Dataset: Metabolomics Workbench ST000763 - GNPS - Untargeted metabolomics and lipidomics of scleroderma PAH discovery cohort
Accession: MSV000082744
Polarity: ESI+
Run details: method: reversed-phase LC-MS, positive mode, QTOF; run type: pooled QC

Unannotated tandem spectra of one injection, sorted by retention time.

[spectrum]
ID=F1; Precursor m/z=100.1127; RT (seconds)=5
55.055, 100
83.084, 80
100.109, 79

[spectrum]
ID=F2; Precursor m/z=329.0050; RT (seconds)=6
98.984, 100
174.992, 36
176.990, 22
251.003, 13
253.001, 32
314.061, 10
329.002, 84

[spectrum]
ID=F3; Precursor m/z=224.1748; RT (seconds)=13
77.037, 26
88.107, 14
93.066, 31
121.065, 15
123.048, 54
138.957, 16
140.081, 26
150.016, 45
164.110, 42
165.050, 69
165.097, 20
182.050, 29
182.087, 23
182.121, 100
182.166, 21
196.147, 17
207.086, 18
207.111, 16

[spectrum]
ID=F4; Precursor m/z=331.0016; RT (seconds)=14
59.062, 5
91.055, 43
92.057, 21
98.985, 93
149.023, 51
150.026, 41
174.991, 29
175.000, 6
176.987, 39
205.089, 18
206.094, 16
211.023, 10
226.931, 9
252.992, 35
254.998, 21
270.919, 8
314.145, 100
330.999, 93

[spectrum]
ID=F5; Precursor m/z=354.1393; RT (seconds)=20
59.050, 7
115.027, 4
131.028, 100
189.067, 9
247.106, 31
337.098, 13

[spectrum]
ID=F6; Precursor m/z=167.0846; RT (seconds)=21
126.041, 5
128.056, 9
141.061, 4
151.048, 12
152.055, 85
163.047, 5
164.052, 5
165.062, 100

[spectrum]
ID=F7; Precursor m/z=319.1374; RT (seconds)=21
121.029, 13
138.994, 37
212.097, 5
214.090, 6
228.102, 7
233.036, 100
241.101, 7
255.115, 7
256.096, 14
283.109, 7
284.092, 8
301.120, 16
302.104, 22

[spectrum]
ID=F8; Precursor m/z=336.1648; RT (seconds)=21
55.021, 19
59.052, 14
71.039, 5
100.113, 13
113.060, 96
131.034, 93
177.043, 33
230.049, 9
233.035, 14
233.054, 13
247.117, 14
256.094, 5
301.107, 5
301.121, 5
319.060, 5
319.072, 10
319.134, 100
319.155, 4

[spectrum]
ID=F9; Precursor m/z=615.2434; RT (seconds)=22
204.969, 5
241.099, 4
268.996, 6
284.972, 5
286.969, 24
287.063, 5
287.142, 6
300.948, 5
301.118, 4
315.135, 13
368.975, 7
433.003, 4
450.977, 20
524.195, 5
532.979, 16
569.244, 5
597.233, 30
615.240, 100

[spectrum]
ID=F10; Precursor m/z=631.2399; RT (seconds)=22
138.937, 14
204.969, 11
284.972, 28
286.970, 17
299.140, 46
300.949, 14
302.945, 38
316.916, 12
369.044, 12
448.978, 17
466.956, 45
467.049, 18
513.210, 18
532.983, 14
548.933, 14
548.962, 23
613.229, 26
631.240, 100

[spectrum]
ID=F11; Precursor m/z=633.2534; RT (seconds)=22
283.114, 3
292.876, 4
294.880, 4
299.140, 13
300.952, 4
305.029, 4
326.959, 4
333.144, 12
371.029, 5
453.220, 4
469.105, 6
535.003, 4
535.212, 4
535.256, 4
572.991, 7
597.228, 4
615.247, 5
633.257, 100

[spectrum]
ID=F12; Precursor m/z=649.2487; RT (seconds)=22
136.940, 6
231.110, 6
291.042, 9
292.877, 6
299.141, 20
301.116, 7
316.922, 6
319.133, 9
429.158, 5
469.017, 6
469.066, 6
469.168, 8
485.070, 7
548.941, 5
589.226, 7
631.203, 5
632.223, 8
649.250, 100

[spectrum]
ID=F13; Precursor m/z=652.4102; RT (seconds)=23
112.896, 10
133.091, 9
136.938, 12
166.951, 7
292.876, 32
294.875, 13
300.946, 13
316.922, 13
456.892, 10
464.931, 10
472.855, 22
472.873, 8
554.235, 15
554.862, 36
592.197, 8
607.176, 8
635.381, 25
652.410, 100

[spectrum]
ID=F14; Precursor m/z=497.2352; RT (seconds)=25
136.940, 12
218.943, 9
234.918, 6
300.946, 4
316.920, 14
332.894, 2
332.946, 1
333.081, 2
398.922, 4
399.128, 1
414.892, 1
437.025, 1
497.232, 100

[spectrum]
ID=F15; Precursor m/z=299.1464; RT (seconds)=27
69.035, 21
107.086, 27
129.056, 28
130.940, 14
135.005, 16
135.080, 100
136.083, 46
147.065, 24
165.077, 39
187.004, 15
197.106, 15
212.131, 15
225.104, 30
239.119, 26
240.125, 15
271.144, 28
282.141, 55
284.116, 15

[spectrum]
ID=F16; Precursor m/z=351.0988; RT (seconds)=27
104.985, 1
104.993, 5
136.935, 4
186.994, 9
252.931, 2
253.130, 2
268.997, 23
269.070, 2
269.139, 5
291.039, 8
291.083, 7
291.135, 6
291.205, 3
307.019, 3
351.103, 100

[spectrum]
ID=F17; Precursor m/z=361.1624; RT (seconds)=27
120.966, 1
136.976, 3
164.079, 1
180.977, 1
240.980, 4
261.143, 1
278.953, 15
278.990, 1
279.038, 1
279.151, 1
301.039, 3
301.130, 1
316.954, 4
326.978, 2
328.949, 1
343.061, 1
344.167, 1
361.163, 100

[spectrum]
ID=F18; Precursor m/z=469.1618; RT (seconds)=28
371.109, 9
396.115, 9
406.984, 9
409.158, 100
410.178, 6
416.299, 9
424.997, 13
434.162, 13
451.116, 6
451.140, 6
452.164, 77
452.334, 6

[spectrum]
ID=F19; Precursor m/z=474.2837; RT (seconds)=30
59.063, 12
88.077, 46
88.113, 100
105.072, 6
387.179, 23
415.214, 12
420.985, 4

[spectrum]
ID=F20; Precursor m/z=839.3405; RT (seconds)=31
425.136, 46
453.167, 100
839.339, 13

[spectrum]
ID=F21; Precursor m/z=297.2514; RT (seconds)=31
59.062, 6
83.088, 6
105.072, 10
133.065, 100
133.101, 6
149.030, 7
150.021, 6
151.071, 6
180.139, 20
198.152, 14
215.175, 9
237.128, 8
255.164, 9
279.120, 16
279.238, 16
280.127, 12
280.160, 10
297.250, 98

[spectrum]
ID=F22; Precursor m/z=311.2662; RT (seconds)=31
149.127, 3
166.168, 3
176.140, 4
194.154, 20
209.116, 9
212.162, 10
229.194, 12
237.109, 7
251.099, 3
251.135, 6
251.182, 3
275.195, 3
276.125, 4
293.213, 14
294.133, 8
294.185, 3
294.203, 10
311.270, 100

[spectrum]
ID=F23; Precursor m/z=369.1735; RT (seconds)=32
91.058, 2
105.072, 36
119.086, 4
133.063, 4
223.109, 3
224.104, 9
235.101, 3
287.126, 17
309.135, 6
316.235, 2
351.188, 6
369.169, 100

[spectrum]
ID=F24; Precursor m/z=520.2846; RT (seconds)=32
437.176, 4
437.198, 10
438.195, 100
478.192, 7
479.123, 28
503.317, 9
520.288, 7

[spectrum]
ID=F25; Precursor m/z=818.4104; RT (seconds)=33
119.086, 12
281.139, 6
387.180, 29
404.206, 16
415.211, 100
432.238, 46
818.409, 23

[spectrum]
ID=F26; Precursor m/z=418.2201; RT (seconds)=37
108.091, 3
117.065, 2
118.073, 2
119.085, 52
120.089, 52
121.093, 15
133.070, 2
135.082, 8
136.083, 2
401.091, 3
418.221, 100

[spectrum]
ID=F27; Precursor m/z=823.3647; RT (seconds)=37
409.160, 17
437.193, 100
823.372, 25

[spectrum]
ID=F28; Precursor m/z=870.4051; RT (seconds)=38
453.167, 19
454.170, 39
455.169, 100
456.171, 83

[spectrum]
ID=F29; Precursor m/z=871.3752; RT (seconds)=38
453.169, 11
454.169, 23
455.169, 84
456.171, 100
457.173, 59
871.374, 41

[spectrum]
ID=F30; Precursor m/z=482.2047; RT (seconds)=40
175.015, 4
321.028, 4
331.129, 23
377.092, 13
387.193, 17
409.118, 12
422.222, 6
433.155, 30
447.344, 5
465.179, 100
482.209, 13

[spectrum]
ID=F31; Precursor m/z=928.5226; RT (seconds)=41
415.212, 6
513.180, 21
514.182, 24
514.317, 100
868.368, 12

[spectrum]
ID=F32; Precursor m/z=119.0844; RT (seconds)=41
51.025, 3
65.041, 9
77.041, 19
78.047, 6
79.056, 3
91.056, 38
93.073, 2
103.055, 10
104.064, 6
115.055, 7
117.070, 13
119.087, 100

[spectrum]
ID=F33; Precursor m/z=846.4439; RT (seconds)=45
119.086, 11
135.081, 4
281.139, 11
415.210, 100
432.237, 28
846.440, 11

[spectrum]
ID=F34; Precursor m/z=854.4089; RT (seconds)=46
437.193, 50
438.196, 99
439.200, 100
440.202, 52
854.405, 63

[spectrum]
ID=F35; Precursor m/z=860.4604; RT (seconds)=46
119.087, 9
133.102, 8
295.155, 4
415.211, 23
429.228, 100
432.240, 8
446.255, 61
860.465, 19

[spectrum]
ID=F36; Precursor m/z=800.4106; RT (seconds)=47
119.086, 10
281.138, 6
313.120, 12
369.183, 59
386.210, 26
415.212, 100
432.238, 24
800.412, 23

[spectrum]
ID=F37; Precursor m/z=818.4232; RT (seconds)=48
119.086, 4
331.132, 12
387.193, 100
404.219, 28
415.213, 38
416.214, 4
432.240, 12
818.421, 25

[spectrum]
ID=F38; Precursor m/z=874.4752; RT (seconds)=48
119.086, 8
281.138, 5
415.211, 62
443.210, 7
443.239, 4
460.270, 100

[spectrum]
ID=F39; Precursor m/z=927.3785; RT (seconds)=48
453.158, 22
513.177, 100
867.357, 61
927.380, 68

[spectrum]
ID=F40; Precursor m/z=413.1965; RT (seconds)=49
105.073, 6
111.044, 7
119.084, 8
129.060, 5
133.065, 100
151.076, 9
263.129, 20
279.125, 57
395.199, 5
413.196, 48

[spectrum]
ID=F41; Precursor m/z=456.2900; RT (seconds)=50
59.063, 39
88.078, 32
88.113, 100
119.084, 11
133.103, 6
156.138, 21
279.234, 18
291.230, 6
305.247, 11
369.179, 11
375.320, 13
375.337, 10
385.307, 27
385.324, 6
397.191, 6
403.319, 50
421.331, 65
439.337, 69

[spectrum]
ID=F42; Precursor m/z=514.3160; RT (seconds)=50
83.087, 6
100.113, 57
119.086, 22
135.081, 6
281.138, 5
415.212, 47
514.316, 100

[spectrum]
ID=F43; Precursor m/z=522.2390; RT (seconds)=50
260.992, 6
337.026, 11
393.087, 42
437.195, 5
449.149, 100
505.217, 12
522.238, 19

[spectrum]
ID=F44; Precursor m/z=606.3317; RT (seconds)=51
100.114, 6
331.132, 4
387.196, 4
395.101, 7
433.154, 3
451.165, 49
550.272, 18
606.333, 100

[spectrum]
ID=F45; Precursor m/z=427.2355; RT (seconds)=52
59.063, 25
119.084, 5
119.093, 3
283.169, 2
284.186, 6
427.234, 100

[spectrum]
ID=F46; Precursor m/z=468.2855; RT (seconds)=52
100.113, 31
175.016, 4
184.072, 50
283.177, 6
313.122, 5
321.022, 5
331.130, 15
377.094, 5
387.195, 5
387.329, 5
395.103, 33
427.144, 7
433.156, 11
450.360, 4
451.163, 100
451.354, 6

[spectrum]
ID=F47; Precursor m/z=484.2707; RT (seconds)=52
83.087, 9
88.077, 25
88.114, 75
100.113, 100
119.084, 7
133.064, 27
251.128, 38
385.200, 10
387.321, 4
389.333, 6
397.202, 8
403.355, 23
413.346, 19
431.349, 37
449.360, 24
467.369, 38

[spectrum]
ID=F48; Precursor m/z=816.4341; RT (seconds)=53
119.085, 11
133.065, 12
251.127, 49
281.138, 7
385.200, 39
402.227, 26
415.211, 100
432.238, 31
816.431, 34

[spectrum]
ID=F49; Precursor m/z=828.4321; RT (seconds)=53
119.086, 19
263.128, 19
397.201, 100
414.226, 100
415.209, 42
432.236, 18
460.268, 11
828.429, 33

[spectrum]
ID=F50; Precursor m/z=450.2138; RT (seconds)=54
119.086, 35
337.022, 5
338.029, 8
349.098, 11
393.091, 7
394.090, 22
405.161, 13
406.228, 5
433.176, 100
450.217, 52

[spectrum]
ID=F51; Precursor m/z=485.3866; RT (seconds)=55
83.087, 7
88.078, 14
88.113, 59
89.116, 15
100.113, 100
101.115, 29
133.064, 13
134.068, 7
251.129, 23
252.132, 19
281.251, 6
404.360, 17
414.348, 17
432.359, 36
449.365, 7
450.366, 24
467.368, 8
468.377, 30

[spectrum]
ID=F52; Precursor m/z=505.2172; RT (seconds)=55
100.111, 22
101.123, 8
120.090, 4
133.063, 6
337.010, 7
337.031, 15
393.080, 100
449.153, 77
505.221, 52

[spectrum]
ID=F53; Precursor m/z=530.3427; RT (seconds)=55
74.100, 7
88.077, 2
88.116, 6
116.108, 3
119.087, 3
132.137, 2
133.063, 3
133.097, 2
261.108, 1
409.179, 2
410.180, 7
473.152, 8
474.145, 34
477.389, 3
495.407, 5
513.364, 3
530.341, 100

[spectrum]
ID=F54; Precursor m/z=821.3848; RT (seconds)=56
407.182, 100
437.194, 87
453.168, 4
821.383, 45

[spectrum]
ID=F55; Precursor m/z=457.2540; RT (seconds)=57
59.063, 15
71.091, 1
119.087, 9
133.100, 17
135.079, 3
156.133, 2
159.114, 4
161.131, 33
177.131, 2
180.977, 1
337.202, 9
337.223, 2
359.950, 1
397.242, 5
398.209, 2
440.263, 8
457.254, 100

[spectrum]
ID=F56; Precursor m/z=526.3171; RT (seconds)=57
100.113, 11
119.084, 5
249.184, 11
333.137, 11
365.148, 5
396.102, 14
397.107, 22
427.214, 6
435.164, 6
452.170, 23
453.170, 72
455.354, 6
470.121, 6
473.361, 17
491.365, 14
509.232, 7
509.383, 16
526.313, 100

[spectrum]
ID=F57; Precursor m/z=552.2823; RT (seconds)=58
331.133, 17
377.094, 9
387.193, 11
395.103, 28
433.153, 6
451.166, 100
481.375, 4
496.222, 8
499.385, 5
517.389, 7
535.396, 12
552.285, 96

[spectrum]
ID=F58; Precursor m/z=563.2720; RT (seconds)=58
59.063, 10
119.088, 1
317.191, 1
355.147, 1
433.190, 1
443.139, 1
443.158, 1
459.174, 1
500.985, 1
503.202, 1
503.245, 1
503.312, 4
519.244, 2
527.311, 1
546.306, 1
563.272, 100

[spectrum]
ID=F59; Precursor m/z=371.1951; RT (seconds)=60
59.063, 58
129.054, 4
133.063, 14
145.100, 6
157.105, 16
159.115, 8
170.111, 6
175.016, 18
185.133, 32
203.141, 19
221.151, 21
233.090, 7
268.261, 15
289.155, 48
315.137, 20
353.221, 11
354.185, 7
371.198, 100

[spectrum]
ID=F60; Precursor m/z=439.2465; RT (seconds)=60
111.044, 5
119.085, 100
133.064, 17
173.079, 10
256.891, 7
261.112, 60
305.181, 11
379.185, 8
403.336, 5
439.243, 45
